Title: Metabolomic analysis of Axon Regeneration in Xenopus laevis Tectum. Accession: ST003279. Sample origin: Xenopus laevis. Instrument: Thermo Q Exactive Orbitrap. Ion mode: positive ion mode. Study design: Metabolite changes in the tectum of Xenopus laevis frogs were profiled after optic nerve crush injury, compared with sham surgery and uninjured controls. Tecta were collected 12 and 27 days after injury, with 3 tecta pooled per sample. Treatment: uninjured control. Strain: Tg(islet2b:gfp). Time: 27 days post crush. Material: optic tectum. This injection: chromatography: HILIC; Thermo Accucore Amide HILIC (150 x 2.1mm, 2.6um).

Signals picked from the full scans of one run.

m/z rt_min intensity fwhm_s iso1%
268.211 1.04 2.2e5 4 -
331.208 1.04 2.2e5 4 -
179.063 1.04 2.1e5 3 -
313.198 1.04 2.1e5 4 -
114.128 1.04 2.1e5 5 -
478.292 1.04 2.1e5 4 -
453.166 1.04 2.1e5 4 -
444.331 1.04 2.1e5 4 -
527.273 1.04 2.1e5 4 -
301.074 1.04 2.1e5 5 -
398.240 1.04 2.0e5 4 -
449.286 1.04 2.0e5 4 -
330.315 1.04 2.0e5 4 -
195.122 1.04 2.0e5 3 -
719.352 1.04 2.0e5 4 -
126.091 1.04 1.9e5 5 -
685.391 1.04 1.9e5 4 -
101.108 1.04 1.9e5 4 -
366.291 1.04 1.9e5 3 -
449.347 1.04 1.8e5 4 -
186.185 1.04 1.8e5 4 -
437.235 1.04 1.8e5 4 -
108.081 1.04 1.8e5 4 -
371.091 1.04 1.8e5 4 -
483.164 1.04 1.7e5 5 -
130.159 1.04 1.7e5 4 -
240.180 1.04 1.7e5 4 -
313.320 1.04 1.7e5 4 -
342.101 1.04 1.7e5 4 -
82.053 1.04 1.7e5 9 -
173.078 1.04 1.6e5 4 -
172.169 1.04 1.6e5 4 -
708.510 1.04 1.6e5 4 56
497.235 1.04 1.6e5 4 -
465.260 1.04 1.6e5 4 -
182.190 1.04 1.6e5 4 -
374.341 1.04 1.6e5 4 -
121.974 1.04 1.6e5 5 -
251.185 1.04 1.5e5 4 -
581.364 1.04 1.5e5 4 -
659.582 1.04 1.5e5 4 -
102.055 1.04 1.5e5 5 -
708.488 1.04 1.5e5 4 -
571.299 1.04 1.5e5 4 -
97.076 1.04 1.5e5 5 -
196.206 1.04 1.5e5 4 -
270.315 1.04 1.5e5 4 -
158.154 1.04 1.4e5 4 -
302.283 1.04 1.4e5 4 -
499.221 1.04 1.4e5 4 -
368.424 1.04 1.4e5 4 -
625.391 1.04 1.4e5 4 -
91.054 1.04 1.3e5 4 -
680.479 1.04 1.3e5 4 -
200.200 1.04 1.3e5 5 -
122.096 1.04 1.3e5 5 -
97.040 1.04 1.3e5 6 -
271.274 1.04 1.3e5 3 -
405.260 1.04 1.3e5 4 -
308.242 1.04 1.3e5 4 -
285.289 1.04 1.2e5 4 -
541.261 1.04 1.2e5 5 -
160.133 1.04 1.2e5 4 -
140.068 1.04 1.2e5 4 -
180.059 1.04 1.2e5 5 -
729.416 1.04 1.2e5 3 -
615.326 1.04 1.2e5 4 39
146.980 1.04 1.2e5 3 -
763.378 1.04 1.1e5 4 -
400.305 1.04 1.1e5 4 -
228.232 1.04 1.1e5 4 -
254.284 1.04 1.1e5 5 -
414.214 1.04 1.1e5 4 -
188.164 1.04 1.1e5 5 -
773.443 1.04 1.1e5 5 -
482.404 1.04 1.1e5 4 -
144.138 1.04 1.0e5 5 -
158.964 1.04 1.0e5 8 -
87.092 1.09 2.5e5 3 -
121.016 1.09 2.1e5 5 -
168.157 1.11 3.7e5 3 -
284.206 1.11 1.6e5 4 -
520.331 1.11 1.4e5 3 -
251.185 1.22 1.1e6 4 -
208.118 1.22 1.1e6 4 -
324.150 1.22 1.1e6 4 18
331.208 1.22 1.1e6 4 -
493.312 1.22 1.1e6 4 27
620.436 1.22 1.1e6 4 43
342.336 1.22 1.0e6 4 26
631.300 1.22 1.0e6 4 38
242.284 1.22 1.0e6 4 13
240.180 1.22 1.0e6 4 -
313.198 1.22 1.0e6 4 -
641.365 1.22 9.8e5 4 29
522.318 1.22 9.6e5 4 26
543.247 1.22 9.3e5 4 26
83.061 1.22 9.2e5 4 -
90.977 1.22 9.1e5 4 -
654.397 1.22 8.9e5 4 35
449.286 1.22 8.7e5 4 21
173.078 1.22 8.7e5 4 -
348.325 1.22 8.6e5 4 28
675.326 1.22 8.5e5 4 35
527.274 1.22 8.4e5 4 29
509.287 1.22 8.4e5 4 26
172.169 1.22 8.2e5 4 -
196.206 1.22 8.2e5 4 -
126.091 1.22 8.1e5 4 -
132.003 1.22 8.0e5 4 -
158.154 1.22 8.0e5 4 -
444.331 1.22 7.9e5 4 27
186.185 1.22 7.9e5 4 -
476.306 1.22 7.8e5 4 28
330.315 1.22 7.8e5 4 -
146.980 1.22 7.5e5 4 -
111.092 1.22 7.4e5 4 -
698.423 1.22 7.3e5 4 38
200.201 1.22 7.1e5 4 -
478.292 1.22 7.0e5 4 20
121.974 1.22 7.0e5 4 -
664.462 1.22 6.8e5 4 33
483.247 1.22 6.8e5 4 31
228.232 1.22 6.8e5 4 -
437.235 1.22 6.4e5 4 4
719.352 1.22 6.4e5 4 39
302.284 1.22 6.4e5 4 -
497.235 1.22 6.3e5 4 22
180.059 1.22 6.2e5 4 -
214.216 1.22 6.2e5 4 -
104.993 1.22 6.1e5 6 -
685.391 1.22 6.0e5 4 38
537.339 1.22 6.0e5 4 34
182.190 1.22 5.9e5 4 -
146.019 1.22 5.8e5 4 -
127.123 1.22 5.8e5 4 -
179.064 1.22 5.8e5 4 -
313.321 1.22 5.7e5 4 -
328.232 1.22 5.7e5 4 -
368.424 1.22 5.7e5 4 27
338.260 1.22 5.6e5 4 -
280.299 1.22 5.6e5 4 -
272.294 1.22 5.5e5 4 -
366.291 1.22 5.5e5 4 26
374.341 1.22 5.5e5 4 -
129.139 1.22 5.5e5 4 -
371.092 1.22 5.5e5 4 -
160.133 1.22 5.5e5 4 -
114.128 1.22 5.5e5 4 -
144.138 1.22 5.4e5 4 -
91.055 1.22 5.4e5 4 -
398.241 1.22 5.3e5 4 -
100.112 1.22 5.1e5 4 -
499.221 1.22 5.1e5 4 27
268.211 1.22 5.1e5 4 -
708.488 1.22 5.1e5 4 37
188.164 1.22 5.0e5 4 -
405.260 1.22 5.0e5 4 -
465.260 1.22 4.9e5 4 27
254.284 1.22 4.9e5 4 -
285.290 1.22 4.9e5 4 -
122.096 1.22 4.9e5 4 -
308.242 1.22 4.8e5 4 -
270.315 1.22 4.8e5 4 -
581.365 1.22 4.7e5 4 29
140.068 1.22 4.7e5 4 -
520.332 1.22 4.6e5 4 -
174.149 1.22 4.5e5 4 -
271.274 1.22 4.5e5 4 -
193.181 1.22 4.5e5 4 -
242.247 1.22 4.4e5 4 -
449.348 1.22 4.3e5 4 4
571.300 1.22 4.3e5 4 6
763.378 1.22 4.3e5 4 -
289.141 1.22 4.2e5 4 -
312.362 1.22 4.2e5 4 -
255.156 1.22 4.2e5 4 -
258.279 1.22 4.1e5 4 -
299.306 1.22 4.1e5 4 -
400.305 1.22 4.0e5 4 -
453.167 1.22 3.9e5 4 -
172.980 1.22 3.9e5 4 -
116.144 1.22 3.9e5 4 -
148.097 1.22 3.9e5 4 -
169.170 1.22 3.7e5 4 -
156.042 1.22 3.7e5 4 -
541.261 1.22 3.7e5 4 -
439.221 1.22 3.6e5 4 -
202.180 1.22 3.6e5 4 -
240.967 1.22 3.6e5 4 -
183.149 1.22 3.6e5 4 -
742.449 1.22 3.5e5 4 42
340.320 1.22 3.5e5 4 -
460.268 1.22 3.5e5 4 40
195.149 1.22 3.4e5 4 -
141.102 1.22 3.4e5 4 -
150.128 1.22 3.4e5 4 -
303.141 1.22 3.3e5 4 -
294.279 1.22 3.2e5 4 -
414.214 1.22 3.2e5 4 -
615.326 1.22 3.2e5 4 -
155.154 1.22 3.2e5 5 -
729.417 1.22 3.1e5 4 49
259.115 1.22 3.1e5 6 -
210.133 1.22 3.1e5 4 -
123.079 1.22 3.1e5 4 -
108.081 1.22 3.1e5 4 -
564.358 1.22 3.0e5 4 -
165.138 1.22 3.0e5 4 -
148.133 1.22 3.0e5 6 -
181.133 1.22 2.9e5 5 -
481.261 1.22 2.9e5 4 -
773.444 1.22 2.9e5 5 -
130.123 1.22 2.9e5 5 -
786.475 1.22 2.9e5 4 -
356.315 1.22 2.9e5 4 -
625.391 1.22 2.9e5 4 -
316.320 1.22 2.9e5 4 -
389.250 1.22 2.8e5 4 -
434.266 1.22 2.8e5 4 -
229.141 1.22 2.8e5 4 -
296.243 1.22 2.8e5 4 -
123.055 1.22 2.8e5 4 -
71.082 1.22 2.8e5 4 -
117.102 1.22 2.8e5 4 -
136.112 1.22 2.8e5 4 -
363.141 1.22 2.7e5 6 -
240.268 1.22 2.7e5 5 -
134.096 1.22 2.7e5 4 -
405.053 1.22 2.7e5 4 -
807.404 1.22 2.7e5 4 -
387.086 1.22 2.6e5 4 -
342.211 1.22 2.6e5 5 -
368.351 1.22 2.6e5 5 -
130.086 1.22 2.6e5 5 -
328.320 1.22 2.6e5 4 -
483.164 1.22 2.5e5 4 -
347.167 1.22 2.5e5 4 -
455.195 1.22 2.5e5 4 -
206.102 1.22 2.5e5 4 -
222.170 1.22 2.5e5 4 -
169.133 1.22 2.4e5 4 -
372.258 1.22 2.4e5 4 -
155.118 1.22 2.4e5 6 -
708.510 1.22 2.3e5 4 15
482.404 1.22 2.3e5 4 -
425.286 1.22 2.3e5 4 -
472.362 1.22 2.3e5 4 -
69.045 1.22 2.3e5 4 -
270.242 1.22 2.2e5 4 -
283.175 1.22 2.2e5 4 -
585.287 1.22 2.2e5 4 -
659.352 1.22 2.2e5 4 -
752.514 1.22 2.1e5 4 -
226.951 1.22 2.1e5 4 -
319.115 1.22 2.1e5 5 -
196.144 1.22 2.1e5 4 -
391.193 1.22 2.1e5 4 -
703.378 1.22 2.1e5 4 -
275.146 1.22 2.0e5 5 -
495.090 1.22 2.0e5 4 -
468.388 1.22 2.0e5 4 -
438.378 1.22 2.0e5 4 -
280.190 1.22 2.0e5 7 -
443.333 1.22 2.0e5 4 -
158.964 1.22 1.9e5 6 -
126.128 1.22 1.9e5 7 -
394.352 1.22 1.9e5 5 -
81.045 1.22 1.9e5 4 -
202.143 1.22 1.9e5 8 -
230.247 1.22 1.8e5 4 -
506.324 1.22 1.8e5 4 -
334.287 1.22 1.8e5 4 -
407.167 1.22 1.8e5 4 -
669.417 1.22 1.8e5 4 -
432.237 1.22 1.8e5 4 -
286.273 1.22 1.8e5 6 -
144.102 1.22 1.8e5 4 -
224.185 1.22 1.8e5 4 -
254.159 1.22 1.8e5 6 -
796.540 1.22 1.7e5 5 -
570.456 1.22 1.7e5 4 -
340.357 1.22 1.7e5 4 -
310.273 1.22 1.7e5 4 -
190.107 1.22 1.7e5 4 -
477.343 1.22 1.6e5 4 -
250.201 1.22 1.6e5 4 -
516.388 1.22 1.6e5 4 -
152.082 1.22 1.6e5 4 -
91.054 1.22 1.6e5 7 -
340.257 1.22 1.6e5 6 -
479.358 1.22 1.6e5 4 -
487.359 1.22 1.6e5 4 -
272.258 1.22 1.6e5 4 -
299.183 1.22 1.6e5 5 -
434.311 1.22 1.6e5 6 -
525.287 1.22 1.6e5 4 -
271.151 1.22 1.6e5 6 -
252.144 1.22 1.6e5 4 -
421.234 1.22 1.6e5 6 -
347.182 1.22 1.5e5 5 -
503.333 1.22 1.5e5 4 -
176.143 1.22 1.5e5 7 -
176.139 1.22 1.5e5 4 -
429.318 1.22 1.5e5 4 -
95.061 1.22 1.5e5 4 -
268.299 1.22 1.5e5 7 -
376.357 1.22 1.5e5 4 -
526.431 1.22 1.5e5 4 -
659.582 1.22 1.5e5 4 -
512.415 1.22 1.5e5 4 -
542.425 1.22 1.5e5 6 -
106.065 1.22 1.4e5 5 -
614.482 1.22 1.4e5 4 -
416.285 1.22 1.4e5 6 -
159.113 1.22 1.4e5 4 -
386.238 1.22 1.4e5 6 -
454.373 1.22 1.4e5 4 -
556.441 1.22 1.4e5 4 -
765.375 1.22 1.4e5 9 -
317.049 1.22 1.4e5 4 -
340.393 1.22 1.3e5 4 -
479.095 1.22 1.3e5 4 -
415.302 1.22 1.3e5 7 -
424.362 1.22 1.3e5 6 -
286.310 1.22 1.3e5 5 -
547.359 1.22 1.3e5 6 -
436.263 1.22 1.3e5 6 -
457.276 1.22 1.3e5 4 -
399.250 1.22 1.2e5 5 -
342.101 1.23 1.2e5 5 -
79.990 1.34 1.0e6 4 -
90.977 1.39 2.0e5 4 -
125.107 1.41 1.1e6 4 7
532.383 1.41 1.1e6 4 26
118.086 1.41 1.0e6 5 -
566.344 1.41 1.0e6 4 27
349.182 1.41 1.0e6 4 25
321.130 1.41 9.9e5 4 16
576.409 1.41 9.0e5 5 43
610.370 1.41 9.0e5 4 39
277.104 1.41 8.7e5 4 12
324.150 1.41 8.6e5 4 20
432.279 1.41 8.5e5 5 19
409.182 1.41 8.2e5 4 28
296.294 1.41 8.1e5 4 16
587.273 1.41 8.1e5 4 33
631.299 1.41 8.0e5 4 26
553.312 1.41 7.8e5 4 33
620.435 1.41 7.7e5 5 39
118.123 1.41 7.7e5 4 -
488.357 1.41 7.6e5 4 35
597.338 1.41 7.6e5 4 35
522.318 1.41 7.2e5 4 21
453.208 1.41 6.9e5 4 24
493.312 1.41 6.9e5 4 30
675.325 1.41 6.8e5 4 22
318.278 1.41 6.5e5 4 19
326.377 1.41 6.4e5 4 30
393.208 1.41 6.4e5 4 33
654.396 1.41 6.3e5 5 35
641.365 1.41 6.3e5 4 49
228.268 1.41 6.3e5 4 15
312.289 1.41 6.1e5 4 25
543.247 1.41 6.0e5 4 22
121.016 1.41 6.0e5 7 -
277.113 1.41 5.8e5 4 16
95.061 1.41 5.7e5 3 -
87.092 1.41 5.6e5 6 -
337.145 1.41 5.6e5 5 24
203.175 1.41 5.5e5 4 -
527.273 1.41 5.5e5 4 16
239.148 1.41 5.3e5 4 6
132.102 1.41 5.3e5 4 -
698.422 1.41 5.3e5 4 43
537.339 1.41 5.1e5 4 24
313.198 1.41 5.0e5 4 10
449.286 1.41 4.9e5 4 21
708.487 1.41 4.9e5 4 20
497.235 1.41 4.8e5 4 -
685.390 1.41 4.7e5 4 39
509.286 1.41 4.7e5 4 40
348.325 1.41 4.6e5 4 34
664.461 1.41 4.6e5 5 54
141.138 1.41 4.5e5 4 -
342.336 1.41 4.4e5 4 -
421.316 1.41 4.4e5 4 21
444.331 1.41 4.3e5 4 27
483.247 1.41 4.3e5 4 17
270.279 1.41 4.2e5 4 21
302.283 1.41 4.1e5 4 -
69.045 1.41 4.0e5 4 -
314.305 1.41 3.9e5 4 26
719.351 1.41 3.9e5 4 42
103.095 1.41 3.8e5 4 -
153.138 1.41 3.7e5 4 -
116.107 1.41 3.7e5 5 -
437.235 1.41 3.7e5 4 -
581.364 1.41 3.7e5 4 41
130.159 1.41 3.6e5 4 -
